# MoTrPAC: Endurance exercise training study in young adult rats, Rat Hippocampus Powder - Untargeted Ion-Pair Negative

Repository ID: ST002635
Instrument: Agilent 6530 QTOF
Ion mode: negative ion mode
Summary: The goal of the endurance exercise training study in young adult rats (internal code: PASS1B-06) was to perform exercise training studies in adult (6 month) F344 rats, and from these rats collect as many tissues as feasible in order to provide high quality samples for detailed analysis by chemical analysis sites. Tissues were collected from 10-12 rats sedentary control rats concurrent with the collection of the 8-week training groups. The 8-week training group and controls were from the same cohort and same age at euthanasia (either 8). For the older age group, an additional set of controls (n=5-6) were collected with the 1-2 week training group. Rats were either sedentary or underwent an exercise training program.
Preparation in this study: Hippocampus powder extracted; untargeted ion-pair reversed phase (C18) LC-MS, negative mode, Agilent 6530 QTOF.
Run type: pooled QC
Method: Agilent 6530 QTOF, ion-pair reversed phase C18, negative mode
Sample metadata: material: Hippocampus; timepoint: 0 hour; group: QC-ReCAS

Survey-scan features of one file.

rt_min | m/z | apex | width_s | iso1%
13.41 | 631.037 | 1.8e3 | 21 | -
13.41 | 879.051 | 1.6e3 | 33 | 77
13.41 | 652.037 | 1.4e3 | 26 | -
13.41 | 626.029 | 1.1e3 | 11 | -
13.41 | 515.013 | 9.9e2 | 16 | -
13.41 | 430.234 | 9.7e2 | 6 | -
13.41 | 630.038 | 9.3e2 | 13 | -
13.41 | 848.045 | 8.7e2 | 9 | -
13.42 | 823.050 | 3.3e3 | 23 | -
13.42 | 675.035 | 2.9e3 | 44 | -
13.42 | 809.046 | 2.6e3 | 51 | -
13.42 | 789.046 | 2.6e3 | 23 | -
13.42 | 593.024 | 2.5e3 | 23 | -
13.42 | 807.050 | 2.3e3 | 19 | -
13.42 | 849.053 | 2.2e3 | 23 | -
13.42 | 649.030 | 2.2e3 | 25 | 39
13.42 | 831.051 | 2.2e3 | 62 | -
13.42 | 811.050 | 2.1e3 | 20 | -
13.42 | 627.037 | 2.1e3 | 40 | -
13.42 | 689.031 | 2.1e3 | 6 | -
13.42 | 691.034 | 2.1e3 | 7 | 65
13.42 | 793.035 | 1.9e3 | 17 | -
13.42 | 782.043 | 1.8e3 | 13 | -
13.42 | 599.020 | 1.8e3 | 34 | -
13.42 | 611.033 | 1.8e3 | 4 | -
13.42 | 549.019 | 1.6e3 | 8 | -
13.42 | 680.037 | 1.5e3 | 8 | -
13.42 | 909.041 | 1.4e3 | 7 | -
13.42 | 646.035 | 1.4e3 | 45 | -
13.42 | 943.076 | 1.3e3 | 15 | -
13.42 | 738.041 | 1.3e3 | 20 | -
13.42 | 547.019 | 1.3e3 | 16 | -
13.42 | 537.342 | 1.2e3 | 8 | -
13.42 | 513.999 | 1.2e3 | 17 | -
13.42 | 557.017 | 1.2e3 | 15 | -
13.42 | 923.064 | 1.1e3 | 7 | -
13.42 | 543.022 | 9.7e2 | 10 | -
13.42 | 624.059 | 9.3e2 | 13 | -
13.42 | 588.023 | 8.7e2 | 12 | -
13.44 | 791.044 | 2.9e3 | 27 | -
13.44 | 709.038 | 2.8e3 | 34 | 52
13.44 | 705.037 | 2.8e3 | 48 | -
13.44 | 695.035 | 2.8e3 | 36 | -
13.44 | 731.036 | 2.5e3 | 54 | -
13.44 | 633.032 | 2.5e3 | 32 | -
13.44 | 458.240 | 2.4e3 | 5 | -
13.44 | 837.054 | 2.3e3 | 55 | -
13.44 | 687.040 | 2.2e3 | 34 | -
13.44 | 767.046 | 2.2e3 | 19 | -
13.44 | 673.041 | 2.2e3 | 16 | -
13.44 | 637.022 | 2.1e3 | 32 | 56
13.44 | 861.045 | 2.1e3 | 19 | -
13.44 | 871.047 | 2.1e3 | 25 | -
13.44 | 883.062 | 2.1e3 | 12 | -
13.44 | 827.055 | 2.0e3 | 17 | -
13.44 | 831.061 | 1.9e3 | 8 | -
13.44 | 865.061 | 1.9e3 | 37 | -
13.44 | 569.024 | 1.8e3 | 35 | -
13.44 | 609.029 | 1.7e3 | 11 | -
13.44 | 915.055 | 1.6e3 | 23 | -
13.44 | 589.025 | 1.6e3 | 22 | -
13.44 | 573.023 | 1.6e3 | 19 | -
13.44 | 672.047 | 1.6e3 | 19 | -
13.44 | 579.027 | 1.5e3 | 25 | -
13.44 | 905.057 | 1.5e3 | 32 | -
13.44 | 670.038 | 1.4e3 | 25 | -
13.44 | 730.056 | 1.3e3 | 14 | -
13.44 | 636.013 | 1.3e3 | 8 | -
13.44 | 846.076 | 1.3e3 | 7 | -
13.44 | 929.072 | 1.2e3 | 11 | -
13.44 | 561.027 | 1.1e3 | 23 | -
13.44 | 527.019 | 1.1e3 | 12 | -
13.44 | 449.151 | 1.1e3 | 4 | -
13.44 | 529.012 | 1.1e3 | 13 | -
13.44 | 864.058 | 1.0e3 | 9 | -
13.44 | 852.062 | 9.5e2 | 11 | -
13.44 | 967.046 | 9.2e2 | 9 | -
13.46 | 743.044 | 2.8e3 | 35 | -
13.46 | 651.030 | 2.6e3 | 49 | -
13.46 | 697.038 | 2.5e3 | 42 | 64
13.46 | 855.058 | 2.4e3 | 11 | -
13.46 | 667.027 | 2.2e3 | 33 | -
13.46 | 859.039 | 2.0e3 | 24 | -
13.46 | 867.056 | 1.8e3 | 24 | -
13.46 | 913.061 | 1.6e3 | 51 | -
13.46 | 909.063 | 1.5e3 | 13 | -
13.46 | 899.063 | 1.4e3 | 24 | -
13.46 | 927.063 | 1.4e3 | 31 | -
13.46 | 858.071 | 1.4e3 | 11 | -
13.46 | 696.047 | 1.3e3 | 13 | -
13.46 | 937.066 | 1.3e3 | 8 | -
13.46 | 886.054 | 1.2e3 | 17 | -
13.46 | 100.934 | 1.1e3 | 16 | -
13.46 | 624.029 | 1.1e3 | 8 | -
13.46 | 399.322 | 8.9e2 | 26 | -
13.47 | 316.921 | 3.1e3 | 15 | -
13.47 | 665.036 | 3.0e3 | 26 | -
13.47 | 785.050 | 3.0e3 | 23 | -
13.47 | 769.042 | 2.7e3 | 28 | -
13.47 | 775.042 | 2.6e3 | 12 | -
13.47 | 701.034 | 2.6e3 | 41 | 49
13.47 | 719.037 | 2.6e3 | 38 | 53
13.47 | 691.040 | 2.3e3 | 40 | -
13.47 | 677.033 | 2.3e3 | 41 | -
13.47 | 551.027 | 2.0e3 | 21 | -
13.47 | 653.033 | 2.0e3 | 19 | 56
13.47 | 684.042 | 1.6e3 | 21 | -
13.47 | 895.054 | 1.4e3 | 35 | -
13.47 | 947.076 | 1.3e3 | 8 | -
13.47 | 537.017 | 1.3e3 | 12 | -
13.47 | 582.021 | 9.7e2 | 9 | -
13.47 | 622.041 | 8.8e2 | 13 | -
13.47 | 874.056 | 8.6e2 | 12 | -
13.49 | 757.044 | 3.2e3 | 39 | -
13.49 | 771.045 | 3.0e3 | 27 | -
13.49 | 753.041 | 2.8e3 | 29 | -
13.49 | 681.037 | 2.8e3 | 9 | -
13.49 | 805.047 | 2.7e3 | 42 | -
13.49 | 773.048 | 2.6e3 | 37 | -
13.49 | 811.044 | 2.6e3 | 5 | -
13.49 | 629.032 | 2.4e3 | 28 | -
13.49 | 707.031 | 2.3e3 | 9 | -
13.49 | 679.036 | 2.3e3 | 29 | -
13.49 | 613.038 | 1.8e3 | 6 | -
13.49 | 875.058 | 1.8e3 | 34 | -
13.49 | 132.924 | 1.7e3 | 44 | -
13.49 | 706.049 | 1.5e3 | 19 | -
13.49 | 591.030 | 1.4e3 | 20 | -
13.49 | 897.051 | 1.4e3 | 33 | -
13.49 | 541.016 | 1.1e3 | 4 | -
13.49 | 602.029 | 9.9e2 | 29 | -
13.49 | 463.015 | 9.6e2 | 12 | -
13.49 | 513.992 | 9.4e2 | 7 | -
13.49 | 914.041 | 9.0e2 | 10 | -
13.49 | 598.018 | 8.7e2 | 8 | -
13.51 | 745.036 | 3.1e3 | 49 | -
13.51 | 683.030 | 2.8e3 | 20 | -
13.51 | 763.038 | 2.7e3 | 26 | -
13.51 | 717.043 | 2.5e3 | 18 | -
13.51 | 639.033 | 2.5e3 | 38 | 42
13.51 | 737.043 | 2.5e3 | 35 | -
13.51 | 819.055 | 2.0e3 | 30 | -
13.51 | 734.042 | 1.8e3 | 24 | -
13.51 | 678.033 | 1.7e3 | 34 | -
13.51 | 730.040 | 1.6e3 | 19 | -
13.51 | 583.022 | 1.6e3 | 10 | -
13.51 | 700.045 | 1.4e3 | 22 | -
13.51 | 844.065 | 1.3e3 | 32 | -
13.51 | 925.062 | 1.3e3 | 7 | -
13.51 | 919.058 | 1.2e3 | 34 | -
13.51 | 906.058 | 1.1e3 | 26 | -
13.51 | 860.047 | 1.1e3 | 10 | -
13.51 | 918.055 | 9.3e2 | 13 | -
13.52 | 803.055 | 2.7e3 | 22 | -
13.52 | 825.057 | 2.6e3 | 26 | -
13.52 | 693.039 | 2.5e3 | 26 | -
13.52 | 723.035 | 2.4e3 | 40 | -
13.52 | 869.056 | 1.9e3 | 49 | -
13.52 | 885.051 | 1.7e3 | 18 | -
13.52 | 621.027 | 1.5e3 | 23 | -
13.52 | 798.040 | 1.3e3 | 8 | -
13.52 | 931.068 | 1.2e3 | 23 | -
13.52 | 935.057 | 1.1e3 | 26 | -
13.52 | 920.075 | 9.8e2 | 13 | -
13.54 | 727.034 | 2.9e3 | 28 | -
13.54 | 813.040 | 2.7e3 | 10 | -
13.54 | 464.301 | 2.3e3 | 4 | -
13.54 | 793.049 | 2.3e3 | 32 | -
13.54 | 839.049 | 2.1e3 | 26 | -
13.54 | 689.041 | 2.1e3 | 19 | -
13.54 | 615.021 | 2.1e3 | 5 | -
13.54 | 853.055 | 2.0e3 | 29 | -
13.54 | 863.053 | 2.0e3 | 30 | -
13.54 | 601.025 | 1.8e3 | 24 | -
13.54 | 836.063 | 1.7e3 | 31 | -
13.54 | 889.052 | 1.5e3 | 16 | -
13.54 | 911.056 | 1.4e3 | 19 | -
13.54 | 527.297 | 1.4e3 | 5 | -
13.54 | 794.040 | 1.3e3 | 12 | -
13.54 | 746.050 | 1.2e3 | 25 | -
13.54 | 577.021 | 1.2e3 | 12 | -
13.54 | 585.017 | 1.2e3 | 16 | -
13.54 | 603.015 | 1.2e3 | 6 | -
13.54 | 143.992 | 1.1e3 | 22 | -
13.54 | 658.052 | 1.1e3 | 10 | -
13.54 | 900.060 | 1.0e3 | 9 | -
13.54 | 521.004 | 9.7e2 | 6 | -
13.56 | 765.041 | 2.7e3 | 26 | -
13.56 | 747.041 | 2.6e3 | 42 | -
13.56 | 711.044 | 2.6e3 | 10 | -
13.56 | 663.032 | 2.5e3 | 39 | -
13.56 | 815.051 | 2.3e3 | 33 | -
13.56 | 795.047 | 2.2e3 | 24 | 79
13.56 | 819.047 | 2.1e3 | 37 | -
13.56 | 643.030 | 2.1e3 | 29 | -
13.56 | 655.031 | 2.1e3 | 11 | -
13.56 | 859.054 | 1.9e3 | 28 | -
13.56 | 847.053 | 1.9e3 | 48 | 80
13.56 | 609.017 | 1.7e3 | 11 | -
13.56 | 676.033 | 1.6e3 | 19 | -
13.56 | 768.044 | 1.6e3 | 14 | -
13.56 | 862.061 | 1.4e3 | 31 | -
13.56 | 874.064 | 1.4e3 | 12 | -
13.56 | 872.037 | 1.3e3 | 14 | -
13.56 | 903.063 | 1.2e3 | 10 | -
13.56 | 416.276 | 9.5e2 | 5 | -
13.57 | 787.051 | 2.9e3 | 35 | -
13.57 | 783.053 | 2.8e3 | 46 | -
13.57 | 739.045 | 2.7e3 | 36 | -
13.57 | 769.049 | 2.7e3 | 28 | -
13.57 | 789.052 | 2.7e3 | 13 | -
13.57 | 811.051 | 2.4e3 | 25 | -
13.57 | 641.026 | 2.3e3 | 15 | -
13.57 | 742.053 | 2.0e3 | 11 | -
13.57 | 625.032 | 2.0e3 | 20 | -
13.57 | 696.036 | 1.9e3 | 18 | -
13.57 | 750.041 | 1.8e3 | 9 | -
13.57 | 774.056 | 1.7e3 | 26 | -
13.57 | 472.004 | 1.7e3 | 93 | -
13.57 | 804.051 | 1.6e3 | 21 | -
13.57 | 698.036 | 1.5e3 | 19 | -
13.57 | 921.063 | 1.2e3 | 20 | -
13.57 | 955.072 | 1.1e3 | 16 | -
13.59 | 775.050 | 2.8e3 | 25 | -
13.59 | 761.043 | 2.8e3 | 38 | 53
13.59 | 751.035 | 2.7e3 | 27 | -
13.59 | 447.135 | 2.6e3 | 5 | -
13.59 | 807.046 | 2.4e3 | 24 | -
13.59 | 755.049 | 2.3e3 | 23 | 66
13.59 | 699.027 | 2.2e3 | 30 | -
13.59 | 845.054 | 1.9e3 | 19 | -
13.59 | 881.059 | 1.8e3 | 33 | -
13.59 | 587.016 | 1.8e3 | 8 | -
13.59 | 724.046 | 1.7e3 | 16 | -
13.59 | 642.040 | 1.6e3 | 29 | -
13.59 | 662.041 | 1.6e3 | 13 | -
13.59 | 778.059 | 1.6e3 | 15 | -
13.59 | 634.035 | 1.5e3 | 22 | -
13.59 | 694.047 | 1.5e3 | 8 | -
13.59 | 870.062 | 1.4e3 | 28 | -
13.59 | 591.022 | 1.4e3 | 12 | -
13.59 | 864.050 | 1.2e3 | 6 | -
13.59 | 878.059 | 1.2e3 | 24 | -
13.59 | 630.023 | 1.1e3 | 23 | -
13.59 | 617.086 | 1.1e3 | 7 | -
13.59 | 941.068 | 9.9e2 | 12 | -
13.59 | 892.065 | 8.8e2 | 10 | -
13.61 | 709.036 | 2.7e3 | 19 | 73
13.61 | 677.036 | 2.5e3 | 19 | -
13.61 | 665.030 | 2.4e3 | 21 | 51
13.61 | 673.031 | 2.4e3 | 6 | -
13.61 | 817.051 | 2.3e3 | 28 | 74
13.61 | 821.050 | 2.3e3 | 37 | -
13.61 | 833.055 | 2.1e3 | 42 | -
13.61 | 764.051 | 1.7e3 | 20 | -
13.61 | 873.055 | 1.7e3 | 20 | -
13.61 | 824.051 | 1.6e3 | 12 | -
13.61 | 810.053 | 1.6e3 | 25 | -
13.61 | 672.038 | 1.4e3 | 9 | -
13.61 | 571.021 | 1.3e3 | 23 | -
13.61 | 912.058 | 9.3e2 | 18 | -
13.61 | 616.021 | 8.7e2 | 12 | -
13.62 | 687.030 | 2.5e3 | 16 | -
13.62 | 777.044 | 2.3e3 | 24 | -
13.62 | 449.153 | 2.3e3 | 4 | -
13.62 | 837.048 | 2.2e3 | 10 | -
13.62 | 841.046 | 2.0e3 | 45 | 76
13.62 | 784.050 | 1.8e3 | 27 | -
13.62 | 639.023 | 1.8e3 | 5 | -
13.62 | 653.030 | 1.8e3 | 14 | -
13.62 | 879.065 | 1.6e3 | 16 | 68
13.62 | 907.073 | 1.6e3 | 15 | 57
13.62 | 854.053 | 1.5e3 | 13 | -
13.62 | 668.041 | 1.4e3 | 12 | -
13.62 | 866.068 | 1.3e3 | 15 | -
13.62 | 897.066 | 1.3e3 | 8 | 85
13.62 | 888.067 | 1.2e3 | 12 | -
13.62 | 876.059 | 1.1e3 | 24 | -
13.62 | 658.032 | 1.1e3 | 8 | -
13.62 | 945.062 | 1.0e3 | 8 | -
13.62 | 563.015 | 9.9e2 | 18 | -
13.64 | 741.041 | 3.0e3 | 47 | -
13.64 | 733.040 | 2.9e3 | 49 | -
13.64 | 829.050 | 2.5e3 | 19 | 66
13.64 | 771.051 | 2.4e3 | 11 | -
13.64 | 655.020 | 2.2e3 | 21 | -
13.64 | 685.032 | 1.9e3 | 9 | -
13.64 | 659.029 | 1.9e3 | 20 | -
13.64 | 679.031 | 1.9e3 | 7 | -
13.64 | 871.061 | 1.8e3 | 33 | -
13.64 | 780.047 | 1.6e3 | 33 | -
13.64 | 776.054 | 1.6e3 | 24 | -
13.64 | 738.051 | 1.5e3 | 7 | -
13.64 | 680.041 | 1.4e3 | 7 | -
13.64 | 716.046 | 1.4e3 | 17 | -
13.64 | 870.053 | 1.3e3 | 13 | -
13.64 | 917.067 | 1.3e3 | 13 | -
13.64 | 884.061 | 1.2e3 | 22 | -
13.66 | 445.200 | 3.3e3 | 5 | -
13.66 | 753.046 | 2.7e3 | 18 | 63
13.66 | 713.033 | 2.7e3 | 21 | -
13.66 | 725.038 | 2.7e3 | 53 | 65
13.66 | 707.039 | 2.4e3 | 44 | -
13.66 | 752.050 | 1.8e3 | 43 | -
13.66 | 802.048 | 1.8e3 | 22 | -
13.66 | 617.014 | 1.7e3 | 12 | -
13.66 | 758.047 | 1.7e3 | 35 | -
13.66 | 794.053 | 1.7e3 | 15 | -
13.66 | 806.054 | 1.6e3 | 20 | -
13.66 | 599.012 | 1.4e3 | 18 | -
13.66 | 832.055 | 1.4e3 | 31 | -
13.66 | 611.027 | 1.3e3 | 16 | -
13.66 | 846.050 | 1.3e3 | 17 | -
13.66 | 595.017 | 1.2e3 | 9 | -
13.66 | 626.033 | 1.1e3 | 13 | -
13.66 | 939.067 | 9.9e2 | 8 | -
13.66 | 569.010 | 9.6e2 | 8 | -
13.66 | 951.063 | 8.8e2 | 10 | -
13.67 | 843.056 | 2.3e3 | 32 | -
13.67 | 780.055 | 2.0e3 | 21 | -
13.67 | 834.056 | 2.0e3 | 46 | -
13.67 | 863.066 | 1.8e3 | 22 | -
13.67 | 829.062 | 1.8e3 | 16 | -
13.67 | 430.291 | 1.7e3 | 6 | -
13.67 | 587.024 | 1.7e3 | 8 | -
13.67 | 824.063 | 1.5e3 | 6 | -
13.67 | 688.044 | 1.4e3 | 15 | -
13.67 | 614.024 | 1.2e3 | 8 | -
13.67 | 559.017 | 9.9e2 | 7 | -
13.67 | 934.067 | 8.5e2 | 16 | -
13.69 | 1166.696 | 3.3e3 | 48 | -
13.69 | 803.045 | 2.5e3 | 18 | -
13.69 | 736.052 | 2.5e3 | 32 | -
13.69 | 669.027 | 2.4e3 | 23 | -
13.69 | 673.021 | 2.3e3 | 21 | -
13.69 | 804.059 | 1.9e3 | 24 | -
13.69 | 732.040 | 1.8e3 | 26 | -
13.69 | 790.053 | 1.8e3 | 29 | -
13.69 | 679.040 | 1.8e3 | 8 | -
13.69 | 744.042 | 1.7e3 | 15 | -
13.69 | 728.043 | 1.7e3 | 30 | -
13.69 | 444.163 | 1.7e3 | 6 | -
13.69 | 629.021 | 1.7e3 | 16 | -
13.69 | 645.028 | 1.6e3 | 12 | -
13.69 | 692.050 | 1.6e3 | 18 | -
13.69 | 643.021 | 1.6e3 | 13 | -
13.69 | 828.058 | 1.5e3 | 10 | -
13.69 | 826.048 | 1.5e3 | 9 | -
13.69 | 820.056 | 1.5e3 | 17 | -
13.69 | 814.048 | 1.4e3 | 10 | -
13.69 | 845.066 | 1.4e3 | 14 | -
13.69 | 644.030 | 1.3e3 | 9 | -
13.69 | 381.166 | 1.3e3 | 5 | -
13.69 | 878.073 | 9.6e2 | 22 | -
13.69 | 932.063 | 8.8e2 | 14 | -
13.71 | 759.041 | 3.0e3 | 45 | 57
13.71 | 451.306 | 2.6e3 | 5 | -
13.71 | 693.029 | 2.5e3 | 12 | 61
13.71 | 781.047 | 2.5e3 | 28 | -
13.71 | 711.033 | 2.3e3 | 12 | -
13.71 | 722.043 | 2.1e3 | 36 | -
13.71 | 816.058 | 2.0e3 | 23 | -
13.71 | 788.050 | 2.0e3 | 29 | -
13.71 | 619.016 | 2.0e3 | 15 | -
13.71 | 784.060 | 1.6e3 | 6 | -
13.71 | 617.026 | 1.6e3 | 12 | -
13.71 | 676.045 | 1.5e3 | 13 | -
13.71 | 746.049 | 1.5e3 | 8 | -
13.71 | 112.986 | 1.5e3 | 54 | -
13.71 | 937.070 | 9.6e2 | 5 | -
13.72 | 729.034 | 2.5e3 | 18 | -
13.72 | 767.045 | 2.5e3 | 18 | -
13.72 | 791.043 | 2.5e3 | 19 | 68
13.72 | 689.029 | 1.9e3 | 16 | -
13.72 | 855.061 | 1.9e3 | 14 | 61
13.72 | 631.030 | 1.9e3 | 15 | -
13.72 | 623.019 | 1.8e3 | 9 | -
13.72 | 808.050 | 1.8e3 | 38 | -
13.72 | 770.050 | 1.8e3 | 39 | -
13.72 | 702.033 | 1.7e3 | 9 | -
13.72 | 641.019 | 1.6e3 | 14 | -
13.72 | 883.067 | 1.6e3 | 10 | -
13.72 | 597.023 | 1.6e3 | 8 | -
13.72 | 615.018 | 1.5e3 | 20 | -
13.72 | 812.043 | 1.5e3 | 11 | -
13.72 | 390.000 | 1.5e3 | 22 | -
13.72 | 639.033 | 1.4e3 | 6 | -
13.72 | 850.054 | 1.4e3 | 36 | -
13.72 | 672.027 | 1.4e3 | 7 | -
13.72 | 690.041 | 1.3e3 | 15 | -
13.72 | 712.052 | 1.2e3 | 6 | -
13.72 | 686.052 | 1.2e3 | 13 | -
13.72 | 557.003 | 9.5e2 | 9 | -
13.72 | 916.059 | 9.2e2 | 27 | -
13.74 | 868.064 | 2.5e3 | 71 | -
13.74 | 777.038 | 2.3e3 | 16 | 71
13.74 | 500.250 | 2.0e3 | 4 | -
13.74 | 750.053 | 1.8e3 | 30 | -
13.74 | 757.525 | 1.8e3 | 7 | -
13.74 | 822.061 | 1.7e3 | 22 | -
